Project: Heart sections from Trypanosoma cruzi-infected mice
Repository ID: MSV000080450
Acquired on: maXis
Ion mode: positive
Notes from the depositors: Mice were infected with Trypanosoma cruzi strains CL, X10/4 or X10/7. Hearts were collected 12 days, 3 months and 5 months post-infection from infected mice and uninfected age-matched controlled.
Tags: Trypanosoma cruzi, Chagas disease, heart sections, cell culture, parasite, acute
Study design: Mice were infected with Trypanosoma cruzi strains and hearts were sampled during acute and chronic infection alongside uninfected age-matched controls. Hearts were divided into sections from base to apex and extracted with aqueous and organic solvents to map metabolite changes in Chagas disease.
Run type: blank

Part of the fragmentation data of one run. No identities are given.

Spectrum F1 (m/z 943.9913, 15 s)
peaks = [
    (943.990,1000),
    (701.667,124),
    (679.764,97),
    (697.904,97),
    (743.679,97),
    (760.693,97),
    (90.978,94),
    (694.755,88),
    (705.220,85),
    (523.859,79),
    (656.783,76),
    (638.757,69),
    (714.837,69),
    (554.798,66),
    (558.217,66),
    (792.660,66),
    (870.615,66),
    (907.628,63)
]

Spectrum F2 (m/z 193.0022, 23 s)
peaks = [
    (84.961,1000),
    (100.992,282),
    (120.978,258),
    (90.949,254),
    (75.022,196),
    (121.027,182),
    (116.961,177),
    (93.936,172),
    (133.966,172),
    (136.056,167),
    (105.041,139),
    (86.094,129),
    (132.961,129),
    (186.927,129),
    (98.065,120),
    (146.995,120),
    (167.007,105),
    (120.958,100)
]

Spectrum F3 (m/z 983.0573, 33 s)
peaks = [
    (922.007,1000),
    (922.999,291),
    (664.826,155),
    (678.982,147),
    (247.933,145),
    (789.998,142),
    (545.956,113),
    (453.927,101),
    (677.970,96),
    (250.914,90),
    (565.981,90),
    (299.925,72),
    (319.933,69),
    (466.832,64),
    (566.947,64),
    (247.016,62),
    (354.417,60),
    (321.934,59)
]

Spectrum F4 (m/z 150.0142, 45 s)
peaks = [
    (84.961,1000),
    (102.970,185),
    (120.979,176),
    (101.018,170),
    (85.945,131),
    (92.987,122),
    (132.007,109),
    (79.053,103),
    (89.940,100),
    (122.022,97),
    (117.019,88),
    (97.009,82),
    (127.000,82),
    (78.995,79),
    (85.966,73),
    (141.013,70),
    (125.962,67)
]

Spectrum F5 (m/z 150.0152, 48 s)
peaks = [
    (84.960,1000),
    (102.972,469),
    (126.998,103),
    (97.008,93),
    (78.998,69),
    (126.924,69),
    (80.991,61),
    (121.042,58)
]

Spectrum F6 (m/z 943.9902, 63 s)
peaks = [
    (943.997,1000),
    (512.949,149),
    (123.055,145),
    (590.720,141),
    (793.873,141),
    (294.166,137),
    (351.877,133),
    (399.372,117),
    (519.393,117),
    (395.977,113),
    (660.747,113),
    (471.827,109),
    (649.867,109),
    (256.123,105),
    (426.845,105),
    (573.896,105),
    (346.812,101),
    (294.976,93)
]

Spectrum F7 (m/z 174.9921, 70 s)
peaks = [
    (84.960,1000),
    (165.008,174),
    (78.999,136),
    (120.981,136),
    (102.970,104),
    (152.973,104),
    (84.081,99),
    (123.012,77),
    (86.961,74),
    (114.974,72),
    (119.003,67),
    (113.094,42)
]

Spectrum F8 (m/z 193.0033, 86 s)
peaks = [
    (84.960,1000),
    (165.007,230),
    (146.996,223),
    (107.048,213),
    (128.991,167),
    (183.023,165),
    (120.983,157),
    (102.948,107),
    (132.026,105),
    (126.972,90),
    (137.008,90),
    (122.972,85),
    (109.957,75),
    (132.968,75),
    (118.946,70),
    (164.985,70),
    (85.963,68),
    (88.951,68)
]

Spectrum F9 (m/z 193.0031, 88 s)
peaks = [
    (135.046,1000),
    (84.961,850),
    (165.006,202),
    (164.985,198),
    (180.984,162),
    (183.017,146),
    (85.945,142),
    (118.968,126),
    (98.060,111),
    (90.950,107),
    (98.974,99),
    (120.977,99),
    (136.949,87),
    (108.958,75),
    (136.863,63),
    (182.968,59),
    (100.926,51)
]

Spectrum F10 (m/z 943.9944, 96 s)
peaks = [
    (943.993,1000),
    (633.373,115),
    (603.387,106),
    (493.794,103),
    (503.415,103),
    (402.967,99),
    (452.776,96),
    (636.818,96),
    (649.057,96),
    (737.977,93),
    (512.873,90),
    (916.872,87),
    (438.888,80),
    (557.934,80),
    (696.699,80),
    (125.059,74),
    (135.000,74),
    (476.841,67)
]

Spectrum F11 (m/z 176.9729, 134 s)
peaks = [
    (91.054,1000),
    (119.050,376),
    (84.961,281),
    (90.946,228),
    (102.969,198),
    (108.958,188),
    (119.109,164),
    (75.053,154),
    (146.960,154),
    (96.941,123),
    (106.996,117),
    (121.027,117),
    (128.944,117),
    (110.998,114),
    (133.006,114),
    (122.021,102),
    (100.946,99),
    (153.010,99)
]

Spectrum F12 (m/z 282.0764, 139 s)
peaks = [
    (210.094,1000),
    (238.089,882),
    (182.061,736),
    (210.054,439),
    (203.941,221),
    (148.075,193),
    (87.866,179),
    (194.064,154),
    (228.072,150),
    (129.071,146),
    (118.088,143),
    (185.930,139),
    (148.961,136),
    (239.097,132),
    (179.102,129),
    (248.251,129),
    (206.933,121),
    (229.063,121)
]

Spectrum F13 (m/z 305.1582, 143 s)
peaks = [
    (305.160,1000),
    (151.001,151),
    (83.049,123),
    (203.026,121),
    (145.069,118),
    (228.134,118),
    (133.016,106),
    (194.965,106),
    (90.949,103),
    (121.064,98),
    (128.051,98),
    (204.093,96),
    (93.068,93),
    (106.947,88),
    (207.086,88),
    (242.212,88),
    (117.065,86),
    (221.087,86)
]

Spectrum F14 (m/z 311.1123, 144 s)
peaks = [
    (238.088,1000),
    (182.060,999),
    (210.093,642),
    (210.057,610),
    (282.077,604),
    (183.065,239),
    (239.092,179),
    (311.112,123),
    (194.060,112),
    (211.095,101),
    (167.074,95),
    (211.059,87),
    (283.080,84),
    (236.071,75),
    (168.083,54),
    (154.072,54),
    (222.058,42),
    (180.078,34)
]

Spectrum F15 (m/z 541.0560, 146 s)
peaks = [
    (108.045,1000),
    (92.050,908),
    (156.012,860),
    (271.033,466),
    (116.028,202),
    (110.061,188),
    (158.006,67),
    (157.016,66),
    (109.048,65),
    (120.057,41),
    (272.030,38),
    (80.050,34),
    (93.056,32),
    (84.079,22),
    (96.049,22)
]

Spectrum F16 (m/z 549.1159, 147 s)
peaks = [
    (279.092,1000),
    (124.087,842),
    (108.044,611),
    (204.045,547),
    (92.050,541),
    (156.012,446),
    (280.094,133),
    (213.114,101),
    (186.036,93),
    (110.060,84),
    (122.070,68),
    (109.048,59),
    (93.055,56),
    (125.087,46),
    (95.061,42),
    (281.090,40),
    (80.050,39),
    (205.044,24)
]

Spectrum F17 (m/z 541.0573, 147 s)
peaks = [
    (156.012,1000),
    (108.044,977),
    (92.050,802),
    (271.033,723),
    (110.059,277),
    (116.029,161),
    (93.054,117),
    (157.012,94),
    (272.036,69),
    (109.046,65),
    (80.050,63),
    (197.250,61),
    (120.054,54),
    (323.147,52),
    (78.032,50),
    (81.069,39),
    (91.054,35),
    (140.145,35)
]

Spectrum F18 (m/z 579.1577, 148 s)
peaks = [
    (301.074,1000),
    (156.012,200),
    (302.075,162),
    (108.044,89),
    (84.045,75),
    (92.046,74),
    (271.033,65),
    (226.031,47),
    (353.162,42),
    (79.053,38),
    (81.072,37),
    (124.086,37),
    (165.074,36),
    (97.067,35),
    (113.051,34),
    (195.073,34),
    (267.163,34),
    (159.082,33)
]

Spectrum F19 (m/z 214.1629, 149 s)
peaks = [
    (129.048,1000),
    (113.017,485),
    (111.036,150),
    (195.102,150),
    (95.012,116),
    (131.027,94),
    (131.047,94),
    (115.003,91),
    (142.072,91),
    (149.963,91),
    (195.139,89),
    (125.096,86),
    (145.041,86),
    (169.083,86),
    (79.021,80),
    (204.025,80),
    (128.860,78),
    (173.142,72)
]

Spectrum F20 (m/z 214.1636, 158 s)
peaks = [
    (79.022,1000),
    (77.004,220),
    (95.016,220),
    (123.079,197),
    (137.097,150),
    (185.088,121),
    (79.054,118),
    (81.001,116),
    (212.031,116),
    (105.075,113),
    (135.086,113),
    (95.088,98),
    (87.026,95),
    (93.037,95),
    (182.078,92),
    (91.056,90),
    (99.062,90),
    (115.054,90)
]

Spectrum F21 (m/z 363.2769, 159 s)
peaks = [
    (171.016,1000),
    (155.020,403),
    (137.011,227),
    (172.016,217),
    (153.003,166),
    (156.999,141),
    (121.016,86),
    (93.036,82),
    (110.070,78),
    (123.056,60),
    (138.013,60),
    (363.281,58),
    (251.157,54),
    (173.014,51),
    (299.099,49),
    (172.995,44),
    (105.045,40),
    (199.086,39)
]

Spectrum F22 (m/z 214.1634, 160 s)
peaks = [
    (79.021,1000),
    (93.038,217),
    (75.024,168),
    (97.030,159),
    (102.032,124),
    (113.025,107),
    (83.083,101),
    (137.096,98),
    (191.147,95),
    (94.995,90),
    (81.065,87),
    (184.992,87),
    (171.115,84),
    (202.950,84),
    (108.046,81),
    (179.094,81),
    (113.079,78),
    (153.111,75)
]

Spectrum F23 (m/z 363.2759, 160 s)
peaks = [
    (171.015,1000),
    (155.020,406),
    (153.004,276),
    (137.008,205),
    (156.997,145),
    (172.996,88),
    (93.036,75),
    (173.021,72),
    (139.025,53),
    (189.026,51),
    (156.020,38),
    (75.026,37),
    (121.014,36),
    (251.145,29),
    (190.023,28),
    (194.032,27),
    (97.066,25),
    (178.110,25)
]

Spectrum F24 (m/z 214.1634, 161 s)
peaks = [
    (79.020,1000),
    (113.029,192),
    (75.025,157),
    (77.006,142),
    (117.072,134),
    (191.148,128),
    (97.033,123),
    (95.016,121),
    (90.902,103),
    (201.862,68),
    (111.048,61),
    (93.069,60),
    (173.136,58),
    (171.117,57),
    (111.115,55),
    (79.052,52),
    (93.036,52),
    (116.984,50)
]

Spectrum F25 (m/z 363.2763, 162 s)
peaks = [
    (171.015,1000),
    (155.020,519),
    (137.009,251),
    (75.026,169),
    (157.001,158),
    (121.013,149),
    (153.004,137),
    (172.014,105),
    (363.278,103),
    (93.036,97),
    (172.991,95),
    (251.152,75),
    (91.057,52),
    (81.070,50),
    (77.043,43),
    (269.152,41),
    (173.021,38),
    (139.023,37)
]

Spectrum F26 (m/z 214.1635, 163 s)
peaks = [
    (79.021,1000),
    (75.027,166),
    (117.071,139),
    (95.086,125),
    (93.037,106),
    (85.046,102),
    (131.088,80),
    (95.010,62),
    (92.051,59),
    (91.060,54),
    (115.055,50),
    (77.005,48),
    (169.034,48),
    (194.008,47),
    (80.020,44),
    (99.061,44),
    (109.100,44),
    (136.086,44)
]

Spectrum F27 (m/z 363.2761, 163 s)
peaks = [
    (171.015,1000),
    (155.020,365),
    (153.005,197),
    (137.007,155),
    (156.998,140),
    (172.016,85),
    (121.014,82),
    (139.023,82),
    (93.035,81),
    (156.018,80),
    (75.025,59),
    (81.071,55),
    (363.276,48),
    (189.027,47),
    (173.011,35),
    (123.057,30),
    (172.991,27),
    (268.148,24)
]

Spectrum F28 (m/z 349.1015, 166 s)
peaks = [
    (173.012,1000),
    (157.016,389),
    (139.006,348),
    (184.959,254),
    (75.028,242),
    (212.108,234),
    (138.010,217),
    (155.005,213),
    (158.002,213),
    (158.994,205),
    (202.970,205),
    (154.003,201),
    (245.950,197),
    (172.014,193),
    (142.049,184),
    (171.012,168),
    (295.139,164),
    (334.100,156)
]

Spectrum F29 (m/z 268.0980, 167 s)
peaks = [
    (184.113,1000),
    (268.098,659),
    (212.111,550),
    (185.113,338),
    (105.045,286),
    (211.083,230),
    (213.109,216),
    (108.043,209),
    (182.106,192),
    (181.098,188),
    (154.001,164),
    (214.129,153),
    (120.983,146),
    (128.050,143),
    (196.988,139),
    (245.055,129),
    (83.088,125),
    (159.973,118)
]

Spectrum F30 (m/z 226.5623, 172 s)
peaks = [
    (184.113,1000),
    (212.109,851),
    (116.972,438),
    (90.948,149),
    (213.113,138),
    (113.964,134),
    (131.975,125),
    (118.970,121),
    (185.115,107),
    (156.081,93),
    (131.996,84),
    (212.076,65),
    (126.969,54),
    (89.954,53),
    (88.952,47),
    (117.975,44),
    (90.969,38),
    (120.967,38)
]

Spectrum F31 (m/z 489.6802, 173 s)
peaks = [
    (268.098,1000),
    (334.097,824),
    (212.108,327),
    (342.119,297),
    (316.088,291),
    (184.112,286),
    (269.102,175),
    (286.109,172),
    (328.104,159),
    (335.100,133),
    (388.111,82),
    (314.086,73),
    (298.079,64),
    (333.116,61),
    (213.112,59),
    (317.091,48),
    (378.086,43),
    (310.099,40)
]

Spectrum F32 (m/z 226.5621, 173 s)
peaks = [
    (184.113,1000),
    (212.110,553),
    (116.972,421),
    (213.114,227),
    (90.948,225),
    (113.963,191),
    (131.976,120),
    (117.978,112),
    (212.070,92),
    (126.969,81),
    (185.112,75),
    (108.959,70),
    (156.076,66),
    (196.112,63),
    (185.082,62),
    (182.098,60),
    (155.065,58),
    (123.946,57)
]

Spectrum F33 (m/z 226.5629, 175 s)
peaks = [
    (212.106,1000),
    (116.971,988),
    (184.111,878),
    (118.967,760),
    (113.964,512),
    (131.995,413),
    (74.954,370),
    (185.116,354),
    (103.005,280),
    (168.083,280),
    (90.947,268),
    (156.083,252),
    (141.981,232),
    (117.959,220),
    (213.119,217),
    (157.085,205),
    (170.066,205),
    (131.977,193)
]

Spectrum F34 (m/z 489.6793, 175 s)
peaks = [
    (268.098,1000),
    (334.096,698),
    (342.118,246),
    (316.087,221),
    (184.114,219),
    (212.109,210),
    (286.108,141),
    (269.104,119),
    (335.095,97),
    (328.108,78),
    (333.114,77),
    (388.105,73),
    (489.678,57),
    (314.088,55),
    (280.068,48),
    (317.088,48),
    (286.078,44),
    (329.102,39)
]

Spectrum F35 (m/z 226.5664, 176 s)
peaks = [
    (116.973,1000),
    (184.114,636),
    (213.117,312),
    (118.968,234),
    (117.979,214),
    (212.107,202),
    (116.936,139),
    (184.078,136),
    (125.970,127),
    (93.951,113),
    (98.982,104),
    (166.982,104),
    (97.032,101),
    (89.953,95),
    (92.906,95),
    (185.112,95),
    (90.947,92),
    (102.958,92)
]

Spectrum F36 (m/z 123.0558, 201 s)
peaks = [
    (123.057,1000),
    (80.050,939),
    (96.044,318),
    (78.033,139),
    (106.028,82),
    (81.057,61),
    (117.028,61),
    (113.966,43)
]

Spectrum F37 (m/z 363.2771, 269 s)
peaks = [
    (171.014,1000),
    (155.021,304),
    (153.004,182),
    (125.013,128),
    (197.147,122),
    (175.149,111),
    (173.015,99),
    (111.092,97),
    (121.029,94),
    (169.061,94),
    (157.019,88),
    (156.999,80),
    (110.032,77),
    (233.165,77),
    (361.147,71),
    (276.901,60),
    (137.010,54),
    (252.921,40)
]

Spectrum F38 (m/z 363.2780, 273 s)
peaks = [
    (171.016,1000),
    (155.018,570),
    (156.999,392),
    (137.010,354),
    (152.999,165),
    (172.020,152),
    (273.064,142),
    (363.276,142),
    (158.008,136),
    (121.012,133),
    (201.160,114),
    (154.998,111),
    (304.235,111),
    (122.992,101),
    (171.921,89),
    (320.828,89),
    (297.139,82),
    (236.884,79)
]

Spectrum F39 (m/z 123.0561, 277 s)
peaks = [
    (123.057,1000),
    (80.050,526),
    (78.035,154),
    (96.043,123),
    (106.031,23)
]

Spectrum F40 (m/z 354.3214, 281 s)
peaks = [
    (79.020,1000),
    (77.042,163),
    (331.295,134),
    (77.007,132),
    (230.138,123),
    (95.016,121),
    (79.056,108),
    (111.051,108),
    (93.037,86),
    (135.084,86),
    (81.001,84),
    (193.934,81),
    (354.319,81),
    (116.054,79),
    (254.219,79),
    (115.055,75),
    (111.085,73),
    (148.090,73)
]

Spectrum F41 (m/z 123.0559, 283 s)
peaks = [
    (123.057,1000),
    (80.050,566),
    (96.046,155),
    (106.029,58),
    (78.033,46),
    (83.062,38),
    (105.043,31),
    (84.055,22)
]

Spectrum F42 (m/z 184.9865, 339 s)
peaks = [
    (116.971,1000),
    (76.951,127),
    (125.950,124),
    (130.067,101),
    (118.958,97),
    (127.072,94),
    (128.962,90),
    (134.049,82),
    (135.990,49)
]

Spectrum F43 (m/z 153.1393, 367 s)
peaks = [
    (153.137,1000),
    (95.059,114),
    (114.982,114),
    (110.102,101),
    (96.078,80),
    (115.963,80),
    (138.113,77),
    (84.069,74),
    (110.067,64),
    (125.103,37)
]

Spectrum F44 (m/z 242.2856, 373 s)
peaks = [
    (242.288,1000),
    (165.145,153),
    (226.123,121),
    (199.076,92),
    (129.044,83),
    (79.003,73),
    (201.079,70)
]

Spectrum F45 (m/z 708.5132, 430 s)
peaks = [
    (495.269,1000),
    (327.080,981),
    (383.144,798),
    (439.204,586),
    (251.049,345),
    (384.143,294),
    (551.332,271),
    (607.389,268),
    (496.271,261),
    (608.395,199),
    (663.449,178),
    (328.086,145),
    (552.336,122),
    (664.458,103),
    (363.175,76),
    (91.055,72),
    (307.107,69),
    (708.509,69)
]

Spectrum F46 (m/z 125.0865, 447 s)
peaks = [
    (83.061,1000),
    (125.084,364),
    (84.057,284),
    (107.061,152),
    (80.058,115),
    (81.050,91),
    (123.092,74),
    (96.048,67),
    (108.062,58),
    (97.051,56),
    (84.031,37)
]

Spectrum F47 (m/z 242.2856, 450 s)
peaks = [
    (242.288,1000),
    (229.189,149),
    (129.053,102),
    (223.162,85),
    (163.071,83),
    (211.080,81),
    (88.037,73),
    (113.018,71),
    (77.002,62),
    (86.101,57),
    (182.089,50)
]

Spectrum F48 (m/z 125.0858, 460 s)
peaks = [
    (83.061,1000),
    (125.088,540),
    (80.050,108),
    (81.053,107),
    (97.079,94),
    (97.045,79),
    (84.057,63),
    (96.067,61),
    (100.949,52),
    (92.062,47),
    (107.059,37)
]

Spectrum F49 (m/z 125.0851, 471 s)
peaks = [
    (83.062,1000),
    (78.032,162),
    (84.063,150),
    (81.049,134),
    (107.062,102),
    (119.957,98),
    (80.046,43)
]

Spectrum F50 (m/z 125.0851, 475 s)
peaks = [
    (83.061,1000),
    (125.086,593),
    (107.063,222),
    (96.042,210),
    (84.052,198),
    (81.053,154)
]

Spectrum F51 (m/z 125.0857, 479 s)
peaks = [
    (83.060,1000),
    (125.084,825),
    (107.061,260),
    (123.062,186),
    (84.062,182),
    (80.049,119),
    (96.047,119),
    (91.057,104),
    (81.049,89),
    (79.037,78)
]

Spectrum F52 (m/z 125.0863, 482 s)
peaks = [
    (83.061,1000),
    (125.083,250),
    (84.084,91),
    (97.055,79),
    (81.052,74),
    (107.061,64),
    (96.068,47)
]

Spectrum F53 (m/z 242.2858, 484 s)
peaks = [
    (242.288,1000),
    (113.018,139),
    (160.087,111),
    (85.105,106),
    (145.040,96),
    (198.086,91),
    (183.182,81),
    (123.080,68)
]

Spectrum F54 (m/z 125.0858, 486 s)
peaks = [
    (83.059,1000),
    (125.088,426),
    (107.060,321),
    (84.044,247),
    (85.051,110),
    (84.063,105),
    (80.049,98),
    (78.035,96),
    (84.010,88),
    (97.047,86),
    (81.053,81),
    (108.055,78),
    (107.033,71),
    (97.074,61)
]

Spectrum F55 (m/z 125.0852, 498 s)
peaks = [
    (83.061,1000),
    (125.084,325),
    (107.060,175),
    (81.047,89),
    (84.058,70),
    (96.039,57),
    (97.049,43)
]

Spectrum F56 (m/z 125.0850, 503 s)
peaks = [
    (83.060,1000),
    (125.083,806),
    (81.052,243),
    (100.951,125),
    (92.935,123),
    (107.057,96),
    (84.044,85),
    (80.048,83),
    (97.074,80),
    (110.072,69),
    (84.066,64),
    (123.122,51)
]

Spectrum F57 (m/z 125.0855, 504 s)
peaks = [
    (83.059,1000),
    (125.086,274),
    (107.058,92),
    (108.069,70),
    (81.048,62),
    (84.054,51),
    (97.041,45),
    (106.051,41),
    (84.079,22)
]

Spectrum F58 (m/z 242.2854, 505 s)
peaks = [
    (242.288,1000),
    (157.077,127),
    (191.145,98),
    (107.063,67),
    (125.016,62),
    (135.092,60),
    (199.233,41),
    (126.020,26)
]

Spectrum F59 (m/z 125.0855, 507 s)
peaks = [
    (83.060,1000),
    (125.086,654),
    (81.052,95),
    (96.069,90),
    (107.061,86),
    (84.062,69),
    (100.949,60),
    (85.039,58),
    (96.045,56),
    (98.067,52),
    (103.063,50)
]

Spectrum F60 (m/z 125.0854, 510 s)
peaks = [
    (83.060,1000),
    (125.082,799),
    (108.050,211),
    (107.059,168),
    (84.080,141),
    (84.064,97),
    (83.100,44)
]

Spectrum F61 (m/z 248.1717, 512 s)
peaks = [
    (124.085,1000),
    (148.086,328),
    (83.061,223),
    (107.060,167),
    (165.113,144),
    (147.100,58),
    (125.071,45),
    (232.122,45)
]

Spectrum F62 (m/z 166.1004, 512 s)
peaks = [
    (83.060,1000),
    (124.086,394),
    (125.075,269),
    (107.058,262),
    (96.073,208),
    (123.084,172),
    (136.092,161),
    (121.088,125),
    (109.071,108),
    (137.106,108),
    (96.047,100),
    (120.078,86),
    (150.063,82)
]

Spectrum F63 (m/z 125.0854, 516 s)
peaks = [
    (83.060,1000),
    (125.084,282),
    (81.053,122),
    (84.056,88),
    (107.064,88),
    (109.065,66),
    (82.066,52),
    (109.052,51),
    (100.946,47),
    (83.034,46)
]

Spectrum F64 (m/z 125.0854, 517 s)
peaks = [
    (83.060,1000),
    (125.085,254),
    (84.055,122),
    (107.061,80),
    (82.944,66),
    (110.083,54),
    (81.049,40),
    (100.950,37)
]

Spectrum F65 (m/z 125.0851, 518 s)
peaks = [
    (83.060,1000),
    (125.089,406),
    (107.062,275),
    (84.064,89),
    (120.939,86),
    (80.048,67),
    (84.082,58)
]

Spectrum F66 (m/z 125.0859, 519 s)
peaks = [
    (83.061,1000),
    (125.085,352),
    (107.060,170),
    (84.065,160),
    (80.048,95),
    (79.036,54),
    (82.935,50),
    (119.956,40),
    (81.050,31),
    (82.065,26),
    (82.978,21)
]

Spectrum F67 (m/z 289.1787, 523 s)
peaks = [
    (124.088,1000),
    (148.089,278),
    (107.057,246),
    (83.061,238),
    (80.048,179),
    (165.116,114),
    (164.118,104),
    (289.182,102),
    (149.072,94),
    (189.118,89),
    (234.887,84),
    (123.078,79),
    (125.092,79),
    (149.094,79),
    (166.100,77),
    (172.093,67),
    (184.882,65),
    (94.939,47)
]

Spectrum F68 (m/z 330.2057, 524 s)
peaks = [
    (124.087,1000),
    (148.087,741),
    (165.115,733),
    (207.125,535),
    (83.061,453),
    (230.144,282),
    (107.061,189),
    (125.093,132),
    (253.911,84),
    (84.065,82),
    (123.119,80),
    (212.113,80),
    (166.119,64),
    (189.120,62),
    (125.070,58),
    (172.890,56),
    (214.875,56),
    (108.067,54)
]

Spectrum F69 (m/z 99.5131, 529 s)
peaks = [
    (97.010,1000),
    (92.946,304),
    (88.005,290),
    (74.938,257)
]

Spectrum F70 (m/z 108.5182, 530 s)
peaks = [
    (106.015,1000),
    (97.008,988),
    (107.014,457),
    (83.998,212),
    (88.007,149),
    (96.007,141),
    (92.949,112),
    (102.943,104),
    (105.931,95),
    (104.952,91),
    (76.933,83),
    (97.070,75)
]

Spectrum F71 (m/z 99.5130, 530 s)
peaks = [
    (97.011,1000),
    (87.004,163),
    (92.947,153),
    (97.085,127),
    (90.948,118),
    (88.003,90),
    (96.009,87),
    (85.999,61),
    (74.934,40)
]

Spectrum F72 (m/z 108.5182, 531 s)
peaks = [
    (106.016,1000),
    (97.008,535),
    (93.012,161),
    (102.948,115),
    (92.946,96),
    (78.929,93),
    (103.017,90),
    (93.057,85),
    (90.946,76)
]

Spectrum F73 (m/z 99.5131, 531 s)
peaks = [
    (97.010,1000),
    (93.948,194),
    (88.002,188),
    (96.011,183),
    (89.000,177),
    (92.949,172),
    (97.030,167),
    (74.940,151)
]

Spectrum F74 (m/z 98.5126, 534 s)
peaks = [
    (96.010,1000),
    (84.003,636),
    (87.007,518),
    (97.009,466),
    (90.948,265),
    (93.121,198),
    (88.005,158),
    (93.007,130),
    (92.953,83),
    (91.010,55)
]
